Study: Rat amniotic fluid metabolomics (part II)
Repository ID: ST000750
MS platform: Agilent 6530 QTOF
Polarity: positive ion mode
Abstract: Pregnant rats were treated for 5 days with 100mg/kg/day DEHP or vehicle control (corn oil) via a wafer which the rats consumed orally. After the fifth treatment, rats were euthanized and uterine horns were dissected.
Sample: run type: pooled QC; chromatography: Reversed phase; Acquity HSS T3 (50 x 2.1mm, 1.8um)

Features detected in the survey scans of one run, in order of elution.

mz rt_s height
322.270 1297 6.3e3
351.249 1297 3.5e3
214.216 1297 2.5e3
185.993 1297 2.5e3
117.956 1297 2.0e3
277.213 1298 3.9e3
307.240 1298 2.5e3
188.979 1298 2.0e3
293.209 1298 6.7e3
127.985 1298 6.1e3
140.962 1298 4.2e3
110.009 1299 7.2e3
494.324 1299 1.0e4
266.639 1299 9.8e3
516.306 1299 4.2e3
335.249 1299 3.7e3
142.031 1299 2.8e3
88.953 1300 4.3e3
174.958 1300 2.4e3
405.260 1300 2.3e3
373.235 1300 1.0e4
551.204 1300 5.3e3
156.987 1300 2.8e3
529.209 1300 2.0e3
185.994 1301 2.7e3
353.258 1302 2.2e3
249.181 1302 2.1e3
307.228 1302 6.9e3
163.089 1302 4.6e3
377.194 1302 3.3e3
318.265 1303 1.1e4
168.031 1303 9.1e3
387.150 1303 7.4e3
355.369 1303 3.9e3
262.171 1303 3.4e3
657.389 1303 3.4e3
449.806 1303 2.8e3
361.146 1303 2.7e3
413.225 1303 2.3e3
375.170 1303 2.1e3
449.293 1303 4.7e3
313.229 1303 1.9e3
395.276 1303 1.9e3
430.388 1305 4.8e3
211.933 1305 1.9e3
399.252 1305 4.4e3
144.066 1305 2.4e3
542.324 1306 9.2e3
564.307 1306 5.8e3
394.328 1306 5.3e3
337.157 1306 4.7e3
140.583 1306 4.7e3
296.133 1306 3.4e3
338.256 1306 2.9e3
297.235 1306 2.3e3
296.216 1306 2.3e3
290.639 1306 1.0e4
285.139 1306 6.2e3
493.315 1306 4.1e3
439.312 1306 3.0e3
281.242 1306 2.9e3
209.606 1306 2.4e3
279.226 1306 2.4e3
540.306 1307 7.5e3
279.146 1307 5.0e3
230.119 1307 2.5e3
397.239 1307 6.1e3
263.200 1307 2.9e3
500.279 1307 2.4e3
337.242 1308 9.1e3
347.221 1308 2.7e3
373.235 1308 1.0e4
335.246 1308 4.1e3
374.238 1308 2.7e3
85.964 1308 2.6e3
434.268 1308 2.0e3
537.340 1309 5.4e3
441.227 1309 4.6e3
311.219 1309 5.0e3
275.130 1309 2.6e3
578.277 1310 5.6e3
274.625 1310 3.6e3
428.374 1310 3.2e3
276.625 1310 2.7e3
322.246 1310 2.4e3
388.394 1310 1.9e3
425.220 1310 4.4e3
341.230 1310 3.7e3
513.300 1310 2.9e3
584.293 1310 2.4e3
295.615 1310 2.1e3
319.225 1311 9.1e3
581.367 1311 5.9e3
293.215 1311 5.1e3
399.267 1311 2.6e3
147.956 1311 2.4e3
452.279 1311 5.1e3
144.982 1312 4.1e3
245.615 1312 3.9e3
115.958 1312 5.2e3
